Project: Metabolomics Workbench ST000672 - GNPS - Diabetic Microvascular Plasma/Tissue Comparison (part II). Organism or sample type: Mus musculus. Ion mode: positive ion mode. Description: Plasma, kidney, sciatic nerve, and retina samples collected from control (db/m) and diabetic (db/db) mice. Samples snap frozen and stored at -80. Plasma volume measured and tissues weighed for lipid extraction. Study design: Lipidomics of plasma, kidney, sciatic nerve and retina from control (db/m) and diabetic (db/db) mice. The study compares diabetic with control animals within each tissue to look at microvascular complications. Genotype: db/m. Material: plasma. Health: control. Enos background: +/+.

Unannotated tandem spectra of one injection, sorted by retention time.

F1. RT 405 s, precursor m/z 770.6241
{124.9992, 293};{184.0732, 10000};{185.0765, 2090};{186.0774, 746};{760.5858, 2553};{761.5901, 5381};{762.5877, 5824};{763.5968, 2088}

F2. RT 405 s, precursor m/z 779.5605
{478.3303, 1688};{491.3031, 203};{504.2724, 185};{504.3445, 1949};{577.5204, 1026};{578.5235, 284};{607.5574, 285};{638.5485, 228};{651.4427, 817};{651.9413, 521};{739.4540, 299};{760.5845, 297};{761.5911, 278};{779.5592, 10000}

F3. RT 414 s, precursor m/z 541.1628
{147.0661, 367};{149.0618, 454};{223.0670, 415};{282.0490, 679};{283.0490, 2222};{284.0489, 2177};{285.0491, 1276};{286.0497, 1025};{329.9625, 436};{419.0347, 462};{420.0375, 692};{508.1035, 1960};{524.1315, 2280};{541.1610, 10000}

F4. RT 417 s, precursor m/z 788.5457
{86.0983, 289};{125.0003, 755};{184.0734, 10000};{185.0761, 5352};{186.0779, 2857};{525.3747, 262};{526.3753, 234};{786.0925, 1538}

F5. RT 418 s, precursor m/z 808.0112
{146.9818, 353};{184.0742, 7407};{185.0768, 706};{603.5323, 606};{625.5188, 5498};{749.5047, 5459};{786.5989, 7480};{787.6044, 10000};{788.6063, 4832};{788.6580, 403};{806.0015, 575}

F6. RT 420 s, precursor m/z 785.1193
{124.9993, 242};{184.0729, 10000};{185.0768, 435};{599.4899, 254};{600.4916, 212};{626.5281, 390};{760.5872, 954};{761.5814, 583};{762.5876, 239};{782.5634, 1625};{783.5692, 1899}

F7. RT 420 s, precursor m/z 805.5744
{184.0741, 165};{502.3252, 1592};{503.3381, 196};{506.3606, 1366};{521.2955, 204};{603.5386, 725};{604.5694, 219};{663.4345, 665};{663.9423, 192};{765.4731, 200};{786.5818, 157};{786.6032, 337};{788.5941, 188};{805.5718, 10000}

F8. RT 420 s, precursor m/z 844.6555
{184.0735, 1235};{786.6006, 10000};{844.6552, 1665}

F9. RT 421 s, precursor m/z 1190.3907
{184.0738, 624};{625.5204, 217};{749.5062, 675};{786.5964, 6709};{787.6038, 1031};{808.5831, 10000};{809.5875, 1510};{1190.3834, 3398}

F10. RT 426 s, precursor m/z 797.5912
{184.0732, 10000};{185.0768, 350};{502.3330, 345};{614.5241, 283};{625.5151, 729};{656.5638, 695};{738.5097, 534};{749.5099, 1155};{779.6346, 273};{786.5983, 7334};{787.6041, 1419}

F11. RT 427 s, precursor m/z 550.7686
{123.1250, 317};{264.2646, 464};{264.2738, 2243};{476.4590, 312};{477.4377, 624};{532.5241, 329};{533.5362, 10000};{534.5179, 4728};{534.5470, 660}

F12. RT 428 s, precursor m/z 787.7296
{86.0974, 354};{124.9997, 958};{184.0729, 10000};{184.9617, 225};{185.0752, 4039};{524.3708, 268};{525.3745, 390};{604.5355, 231};{785.0938, 1542}

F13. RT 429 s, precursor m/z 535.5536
{252.2683, 906};{253.2726, 1078};{264.2698, 9391};{265.2735, 10000};{282.2807, 1281};{283.2845, 1386};{505.5166, 646};{517.5201, 2241}

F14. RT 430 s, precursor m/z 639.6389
{88.1142, 4485};{252.2616, 108};{264.2629, 870};{270.2842, 241};{282.2804, 423};{504.5207, 106};{507.3811, 106};{516.5099, 346};{534.5285, 3140};{552.5385, 666};{639.6428, 10000}

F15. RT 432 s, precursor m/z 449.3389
{59.0631, 7617};{84.0869, 238};{449.3399, 10000}

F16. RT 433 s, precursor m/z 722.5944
{184.0736, 515};{579.5331, 1250};{580.5411, 1459};{581.5428, 10000}

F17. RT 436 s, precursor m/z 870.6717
{184.0734, 1119};{812.6179, 10000};{870.6692, 1987}

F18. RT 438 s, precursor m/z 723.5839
{579.5385, 209};{580.5388, 2598};{581.5402, 2156};{582.5453, 10000}

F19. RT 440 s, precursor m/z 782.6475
{184.0736, 6517};{264.2693, 2368};{492.3491, 393};{577.5233, 459};{584.5747, 1200};{586.5947, 295};{599.5026, 1439};{602.5886, 4454};{620.5996, 596};{640.5698, 285};{641.5745, 3104};{723.4954, 2116};{762.6064, 473};{764.6392, 10000}

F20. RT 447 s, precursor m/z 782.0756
{184.0730, 1293};{262.2506, 285};{492.3444, 373};{599.5037, 318};{602.5851, 590};{639.5740, 820};{640.5733, 10000};{641.5770, 4412};{723.4871, 308};{758.5651, 322};{764.6360, 1379};{782.0741, 1528}

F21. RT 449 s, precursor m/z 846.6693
{184.0738, 1111};{788.6193, 10000};{846.6736, 1921}

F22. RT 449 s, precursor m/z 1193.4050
{184.0734, 700};{628.5433, 350};{751.5253, 693};{785.5921, 505};{786.5971, 538};{786.6685, 351};{788.6204, 7061};{789.6212, 2255};{808.5986, 372};{809.5937, 339};{810.5999, 9937};{811.6027, 2803};{813.6077, 369};{1193.4098, 10000}

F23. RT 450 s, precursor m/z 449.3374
{59.0632, 7461};{449.3408, 10000}

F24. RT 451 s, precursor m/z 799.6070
{125.0011, 241};{184.0738, 10000};{504.3445, 214};{627.5361, 557};{751.5277, 796};{781.6617, 319};{788.6187, 6210};{789.6218, 1088};{799.5952, 1009}

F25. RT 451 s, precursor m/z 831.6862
{184.0737, 2352};{651.6219, 76};{669.6266, 103};{773.6265, 1289};{831.6943, 10000}

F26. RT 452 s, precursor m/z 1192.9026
{184.0748, 950};{784.5875, 816};{785.5884, 1770};{786.5967, 1119};{786.6589, 666};{787.5957, 886};{788.6153, 5923};{789.6230, 1306};{808.5912, 1566};{809.5817, 954};{810.6015, 7749};{811.6025, 3250};{812.5959, 816};{1192.9077, 10000}

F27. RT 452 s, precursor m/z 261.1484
{59.0644, 978};{98.9750, 10000};{99.9784, 2824};{139.9983, 2047};{141.0068, 4592};{141.0373, 2659};{159.0032, 1540};{159.0323, 1283};{160.0006, 3282};{160.0351, 1094};{200.0564, 1511};{201.0327, 1443};{201.0556, 2380};{201.1019, 1732}

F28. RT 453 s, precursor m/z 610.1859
{73.0484, 230};{147.0652, 381};{221.0846, 1548};{266.9993, 1632};{281.0515, 1750};{326.9665, 342};{355.0702, 7749};{371.1022, 278};{400.9849, 1035};{415.0362, 712};{489.0569, 336};{575.5044, 208};{577.1280, 341};{610.1840, 10000}

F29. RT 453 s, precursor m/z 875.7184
{184.0726, 1082};{788.6151, 10000};{875.7114, 1050}

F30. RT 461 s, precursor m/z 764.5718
{102.1291, 972};{184.0735, 10000};{185.0773, 2715};{186.0774, 1069};{579.5328, 7717};{705.5141, 383}

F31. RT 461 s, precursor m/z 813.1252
{124.9980, 201};{184.0731, 10000};{185.0769, 535};{629.5416, 415};{753.5327, 431};{777.5479, 251};{788.6168, 1327};{789.6129, 1088};{810.5995, 1507};{811.0267, 330};{811.6016, 1260};{813.1134, 2809}

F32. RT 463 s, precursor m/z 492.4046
{88.1189, 312};{100.1142, 546};{101.1171, 204};{102.1294, 10000};{149.0246, 270};{251.0543, 760};{307.1030, 259};{363.1711, 1617};{363.2088, 211};{411.0970, 374};{419.2178, 416};{419.2593, 302};{475.3000, 3413};{492.4044, 5942}

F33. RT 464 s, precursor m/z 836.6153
{146.9825, 88};{184.0741, 127};{631.5667, 241};{653.5502, 1023};{777.5452, 1456};{833.9377, 57};{836.6179, 10000}

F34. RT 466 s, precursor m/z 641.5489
{59.0624, 10000};{59.0684, 4192};{313.2953, 2896}

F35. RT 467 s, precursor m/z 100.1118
{53.0431, 522};{55.0573, 10000};{58.0675, 419};{83.0871, 9404};{100.1154, 8472}

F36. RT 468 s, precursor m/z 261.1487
{98.9746, 10000};{99.9788, 5213};{116.9840, 286};{140.0023, 3442};{141.0125, 2199};{141.0458, 4711};{158.9986, 3669};{159.9918, 1004};{160.0055, 1338};{160.0385, 3011};{201.0617, 563};{201.0993, 375};{220.0396, 1177};{261.1481, 3571}

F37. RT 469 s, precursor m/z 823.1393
{184.0734, 4824};{626.5828, 1198};{652.6027, 2227};{653.5660, 901};{750.5878, 3514};{763.5419, 899};{764.5981, 999};{776.5955, 2505};{777.5829, 1007};{777.6073, 932};{809.6530, 10000};{810.6023, 1556};{810.6506, 5967};{823.1399, 5027}

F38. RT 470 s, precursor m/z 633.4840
{573.5302, 1221};{633.4888, 10000}

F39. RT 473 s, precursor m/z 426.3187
{101.0571, 77};{162.9448, 1082};{180.9577, 103};{222.0218, 718};{264.2656, 545};{264.2785, 186};{319.2047, 204};{370.2482, 367};{374.3686, 148};{404.3184, 307};{417.3155, 2181};{426.3209, 10000}

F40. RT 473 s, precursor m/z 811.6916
{184.0734, 4759};{264.2691, 702};{613.6141, 717};{627.5989, 789};{628.5388, 1521};{628.5906, 4023};{630.6158, 721};{631.6241, 2201};{750.5802, 993};{751.5761, 1021};{752.5817, 10000};{787.6756, 837};{793.6793, 6499};{809.6486, 1260}

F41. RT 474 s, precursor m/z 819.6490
{184.0745, 4062};{185.0738, 433};{429.2383, 720};{429.2665, 323};{604.5939, 409};{606.6154, 346};{612.6002, 631};{630.6154, 363};{636.6310, 1523};{760.6128, 4789};{761.5903, 10000};{790.0970, 244};{790.1287, 461};{798.1050, 245}

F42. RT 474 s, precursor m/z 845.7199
{184.0734, 2336};{617.5916, 228};{758.5709, 1030};{786.5543, 334};{786.6035, 405};{787.5982, 3054};{787.6694, 10000};{845.7142, 1870}

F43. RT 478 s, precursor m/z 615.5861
{313.2712, 652};{314.2769, 1814};{315.2805, 2144};{316.2827, 1176};{339.2901, 759};{340.2927, 2039};{341.2969, 2413};{342.2997, 1316};{577.5158, 228};{578.5225, 611};{579.5266, 349};{580.5296, 10000};{598.5406, 807}

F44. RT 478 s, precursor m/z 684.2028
{147.0665, 134};{207.0346, 287};{221.0840, 434};{267.0007, 368};{281.0508, 360};{324.9891, 114};{341.0192, 1824};{355.0706, 1104};{400.9732, 104};{400.9915, 112};{429.0915, 2539};{474.9955, 97};{667.1663, 94};{684.2063, 10000}

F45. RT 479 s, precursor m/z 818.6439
{184.0721, 1510};{185.0759, 103};{186.0786, 56};{385.2707, 230};{434.3453, 88};{677.5997, 95};{759.4793, 88};{759.5433, 60};{759.6180, 148};{760.5853, 1628};{818.6467, 10000}

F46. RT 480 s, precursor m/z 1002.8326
{113.1324, 307};{149.0242, 1231};{167.0317, 463};{261.1451, 551};{279.1586, 683};{313.2744, 1035};{339.2921, 876};{391.2837, 10000};{408.3162, 544};{577.5228, 6045};{595.5319, 373};{612.5582, 4363};{835.6689, 366};{1002.8329, 1702}

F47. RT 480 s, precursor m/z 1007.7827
{413.2678, 6846};{617.5121, 10000};{1007.7916, 4856}

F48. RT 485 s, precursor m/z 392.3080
{57.0732, 217};{71.0884, 367};{121.0290, 240};{149.0235, 10000};{150.0268, 5293};{167.0345, 1165};{168.0378, 610};{279.1595, 293};{280.1633, 508}

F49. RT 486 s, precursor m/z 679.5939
{59.0643, 10000};{380.2850, 2574};{581.5383, 7957};{644.6347, 838};{662.6351, 3398}

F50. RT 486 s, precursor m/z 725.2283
{59.0629, 1511};{59.0818, 362};{88.1228, 221};{335.1253, 1830};{413.2716, 717};{665.4703, 910};{725.2373, 10000}

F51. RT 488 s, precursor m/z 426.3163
{55.0560, 309};{88.1096, 587};{100.1118, 1460};{118.9147, 303};{149.0181, 509};{162.9367, 532};{162.9494, 1241};{184.0765, 188};{264.2679, 2032};{314.1953, 493};{417.3025, 547};{426.3219, 10000}

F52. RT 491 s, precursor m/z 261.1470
{98.9767, 10000};{99.9772, 553};{99.9815, 1915};{99.9938, 276};{140.0004, 3434};{141.0044, 2462};{141.0374, 1970};{159.0016, 1743};{159.0314, 3437};{159.9873, 350};{159.9962, 699};{160.0230, 3147};{201.0484, 3920};{201.0671, 3724}

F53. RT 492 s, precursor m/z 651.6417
{59.0611, 7637};{59.0686, 5127};{102.1314, 2359};{261.1115, 7166};{261.1277, 3772};{264.2657, 3037};{414.2714, 2851};{534.5281, 8100};{563.4037, 8865};{593.6009, 3413};{633.6352, 4703};{634.5571, 4707};{634.6024, 4707};{634.6443, 10000}

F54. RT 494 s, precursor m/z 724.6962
{59.0628, 853};{88.1177, 242};{282.2798, 271};{496.2612, 359};{552.3083, 189};{552.3376, 530};{583.5353, 234};{608.3943, 988};{609.5536, 239};{664.4525, 1912};{664.4791, 582};{666.6434, 416};{707.5217, 257};{724.6928, 10000}

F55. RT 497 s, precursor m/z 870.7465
{59.0619, 238};{184.0740, 614};{185.0756, 182};{264.2703, 106};{614.6230, 152};{632.6349, 431};{785.5755, 284};{794.6866, 1306};{810.6503, 138};{811.5614, 407};{812.6149, 800};{812.7040, 116};{867.9889, 190};{870.7496, 10000}

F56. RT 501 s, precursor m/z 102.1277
{57.0729, 120};{58.0685, 477};{60.0478, 4290};{60.0843, 3789};{72.0825, 100};{74.0977, 265};{84.0824, 91};{102.1297, 10000}

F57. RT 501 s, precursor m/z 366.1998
{88.1136, 3206};{181.0652, 385};{201.0446, 2190};{223.1143, 284};{279.0935, 10000};{279.1180, 477};{366.1994, 2096}

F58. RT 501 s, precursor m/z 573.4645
{59.0642, 2764};{313.2782, 829};{314.2778, 5278};{513.1917, 1748};{538.5309, 4253};{538.5555, 448};{556.5480, 683};{556.5697, 2275};{573.4589, 10000}

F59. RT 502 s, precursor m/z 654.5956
{264.2693, 570};{282.2816, 1063};{300.2910, 751};{318.3031, 375};{354.3734, 485};{355.2866, 937};{381.2987, 677};{409.3263, 345};{521.4584, 254};{549.4858, 775};{577.5157, 249};{600.6104, 233};{618.6194, 994};{636.6334, 10000}

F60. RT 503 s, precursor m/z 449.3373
{59.0629, 6289};{449.3378, 10000}

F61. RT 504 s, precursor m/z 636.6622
{88.1134, 2972};{264.2718, 1301};{284.3018, 1500};{576.4788, 1281};{576.5074, 1537};{600.6229, 1308};{601.5814, 1047};{601.6403, 1047};{618.5970, 4336};{618.6241, 10000};{619.6345, 5887};{619.6597, 1682};{619.6788, 1329};{636.6631, 8840}

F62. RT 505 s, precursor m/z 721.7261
{264.2685, 2395};{282.2795, 307};{580.5369, 1196};{586.5931, 888};{604.6012, 10000};{622.6138, 2688};{630.6151, 201};{721.7184, 2603}

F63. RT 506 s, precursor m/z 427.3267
{88.1120, 416};{102.1333, 299};{115.0833, 317};{139.1113, 233};{162.9474, 2480};{185.1164, 1322};{209.1338, 428};{264.2683, 1488};{295.2019, 339};{323.0287, 177};{406.3243, 397};{418.3284, 3428};{427.3283, 10000}

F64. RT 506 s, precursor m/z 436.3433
{57.0714, 627};{102.1254, 524};{113.1331, 441};{149.0252, 6353};{167.0361, 670};{279.1479, 260};{279.1648, 520};{311.1562, 549};{391.2653, 616};{391.2883, 7563};{391.3118, 2155};{436.3387, 10000}

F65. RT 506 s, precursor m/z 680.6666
{59.0623, 1321};{264.2716, 97};{383.1542, 113};{383.3119, 75};{495.2659, 444};{551.3284, 616};{575.4888, 77};{604.6030, 343};{607.3922, 737};{622.5966, 90};{624.3789, 75};{662.6339, 178};{663.4542, 2522};{680.6688, 10000}

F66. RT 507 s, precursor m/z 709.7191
{59.0634, 132};{88.1134, 2744};{264.2671, 382};{282.2724, 88};{586.5814, 105};{604.6017, 1437};{604.6326, 230};{622.6011, 264};{622.6257, 313};{622.6572, 81};{632.6234, 93};{664.4492, 60};{707.4634, 144};{709.7178, 10000}

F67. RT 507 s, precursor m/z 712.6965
{59.0639, 865};{88.1139, 842};{343.2359, 153};{367.3112, 158};{369.3550, 739};{413.2686, 168};{439.3742, 173};{467.3862, 178};{561.5867, 260};{579.5259, 198};{677.6590, 143};{695.4526, 580};{695.5624, 362};{712.6895, 10000}

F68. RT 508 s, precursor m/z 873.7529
{184.0734, 1604};{645.6212, 201};{786.6073, 1522};{814.6042, 227};{815.7026, 10000};{873.7501, 2185}

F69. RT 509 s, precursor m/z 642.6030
{312.2737, 207};{313.2754, 4331};{341.3044, 389};{342.3030, 455};{343.3111, 542};{369.2981, 601};{369.3370, 3923};{383.3195, 435};{397.3344, 490};{537.4829, 1357};{607.5598, 10000};{625.5762, 1201};{642.5992, 5479}

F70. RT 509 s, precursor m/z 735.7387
{88.1137, 2004};{184.0732, 1612};{264.2677, 460};{282.2784, 331};{339.2860, 271};{610.2603, 419};{618.6257, 731};{630.6160, 1055};{630.6403, 540};{636.6371, 285};{701.5591, 569};{718.5446, 424};{718.7006, 702};{735.7316, 10000}

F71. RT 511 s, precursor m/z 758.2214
{147.0660, 219};{184.0730, 449};{207.0322, 176};{221.0849, 405};{266.9999, 118};{281.0519, 2078};{295.1052, 100};{326.9656, 187};{341.0188, 977};{355.0710, 652};{415.0381, 672};{429.0903, 1027};{503.1093, 1488};{758.2242, 10000}

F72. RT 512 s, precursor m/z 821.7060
{184.0735, 101};{608.6381, 100};{632.6314, 66};{638.6461, 770};{762.6371, 2026};{763.6094, 277};{819.0944, 58};{821.7094, 10000}

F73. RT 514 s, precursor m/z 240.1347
{85.0417, 3533};{89.0584, 326};{115.0082, 777};{127.0861, 6011};{149.0231, 758};{153.1035, 512};{180.9801, 557};{181.0998, 557};{181.1472, 279};{195.1164, 1205};{198.0908, 729};{198.1316, 875};{198.1673, 437};{240.1316, 10000}

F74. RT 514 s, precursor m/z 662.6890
{88.1131, 6217};{102.1318, 586};{255.1348, 439};{264.2706, 2382};{278.2887, 1528};{282.2814, 462};{341.3127, 1974};{351.1417, 686};{626.6345, 1834};{644.6313, 10000};{645.4733, 698};{645.5525, 2559};{645.6548, 2366};{645.6866, 466}

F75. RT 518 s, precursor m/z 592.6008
{88.1133, 217};{155.1142, 360};{379.3470, 451};{532.4785, 401};{575.5718, 10000};{575.5988, 1498};{592.6068, 5073}

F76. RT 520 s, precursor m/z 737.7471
{59.0630, 1694};{88.1136, 698};{102.1278, 2375};{178.9986, 554};{431.2895, 519};{579.5309, 1687};{618.6219, 997};{619.6140, 661};{620.6238, 2740};{636.6447, 563};{638.6373, 618};{702.5578, 563};{702.5895, 1316};{737.7509, 10000}

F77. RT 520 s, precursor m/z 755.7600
{88.1129, 1886};{454.3606, 394};{481.3792, 416};{482.3902, 302};{482.4020, 437};{575.5078, 273};{580.5470, 468};{580.5606, 320};{650.6479, 943};{668.6587, 1697};{677.5840, 296};{695.5446, 537};{738.5444, 258};{755.7583, 10000}

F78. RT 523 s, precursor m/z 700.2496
{207.0366, 3247};{209.0319, 1451};{221.0818, 2237};{222.0903, 748};{223.0768, 1123};{295.1300, 3447};{297.1034, 864};{369.1105, 963};{370.1335, 1930};{370.3535, 965};{371.1280, 1932};{579.5433, 1811};{580.5308, 4530};{700.2582, 10000}

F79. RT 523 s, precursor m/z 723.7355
{59.0630, 292};{88.1127, 3131};{369.3553, 943};{370.3551, 1154};{495.2608, 395};{582.5374, 381};{618.6196, 1165};{632.6526, 260};{636.6229, 822};{663.4354, 654};{663.4516, 1416};{688.6146, 272};{706.5016, 1593};{723.7340, 10000}

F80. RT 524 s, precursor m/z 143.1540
{59.0634, 1334};{84.0821, 654};{101.1087, 1050};{102.0935, 86};{125.1043, 67};{143.1550, 10000}

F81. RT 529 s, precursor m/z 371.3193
{59.0640, 10000};{88.1137, 5198};{102.0961, 1678};{102.1298, 1959};{111.0471, 584};{129.0549, 4718};{154.0990, 688};{214.1570, 810};{249.1888, 437};{259.1863, 1337};{268.2614, 907};{284.1646, 4668};{353.2171, 3121};{371.3247, 1067}

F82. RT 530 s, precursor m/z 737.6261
{59.0640, 366};{88.1130, 7765};{264.2699, 1391};{432.2790, 343};{579.5324, 2191};{602.6102, 347};{614.6368, 701};{620.6351, 361};{632.6355, 5306};{638.6388, 1090};{650.6442, 2237};{684.5696, 560};{702.5812, 1354};{737.6207, 10000}

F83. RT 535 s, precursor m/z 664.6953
{88.1125, 3022};{264.2699, 1957};{369.3509, 648};{496.2712, 1299};{552.3287, 1047};{565.6007, 878};{577.4260, 760};{606.4246, 649};{608.3948, 1460};{629.5408, 3455};{646.6521, 5977};{647.5698, 686};{647.6653, 1849};{664.6880, 10000}

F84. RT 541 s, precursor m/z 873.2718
{59.0632, 467};{184.0723, 257};{786.6010, 1501};{870.4709, 64};{873.2687, 10000}

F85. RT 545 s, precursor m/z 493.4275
{60.0832, 290};{102.1282, 10000};{103.1314, 2546};{364.1759, 271};{420.2419, 246};{476.2998, 325}

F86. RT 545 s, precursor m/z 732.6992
{88.1133, 1378};{133.0904, 91};{184.0733, 1425};{369.3504, 164};{370.3526, 199};{371.3610, 92};{547.3354, 396};{591.5720, 154};{617.5786, 91};{631.5687, 123};{714.6945, 91};{715.5275, 91};{715.5703, 133};{732.7014, 10000}

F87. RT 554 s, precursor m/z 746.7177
{88.1128, 130};{102.1292, 1577};{184.0732, 1883};{397.2936, 72};{645.6151, 115};{686.4426, 166};{711.6412, 97};{711.6949, 97};{728.7490, 171};{729.5421, 73};{729.6736, 98};{729.7646, 128};{746.7153, 10000}

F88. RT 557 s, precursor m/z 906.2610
{147.0665, 72};{207.0320, 122};{221.0842, 327};{267.0002, 110};{281.0532, 425};{295.1030, 147};{341.0184, 553};{355.0706, 1321};{400.9840, 98};{415.0349, 121};{429.0895, 1705};{503.1086, 169};{889.2317, 128};{906.2604, 10000}

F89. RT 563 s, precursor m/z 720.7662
{88.1140, 847};{102.1287, 1139};{184.0724, 387};{369.3507, 308};{465.4307, 950};{489.4281, 277};{503.4490, 501};{505.4582, 202};{579.5353, 10000};{703.6873, 425};{703.7301, 1137}

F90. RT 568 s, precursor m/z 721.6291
{59.0628, 674};{88.1178, 85};{451.2106, 321};{451.2255, 368};{465.4333, 90};{520.4814, 96};{580.5385, 2537};{595.3419, 68};{665.4091, 108};{704.7479, 80};{704.7611, 62};{721.6232, 10000}

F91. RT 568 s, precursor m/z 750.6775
{88.1128, 4637};{451.3836, 178};{477.4061, 218};{479.4143, 338};{549.4821, 389};{577.5188, 403};{715.7764, 178};{733.7568, 317};{748.1306, 192};{748.1757, 198};{750.6764, 10000}
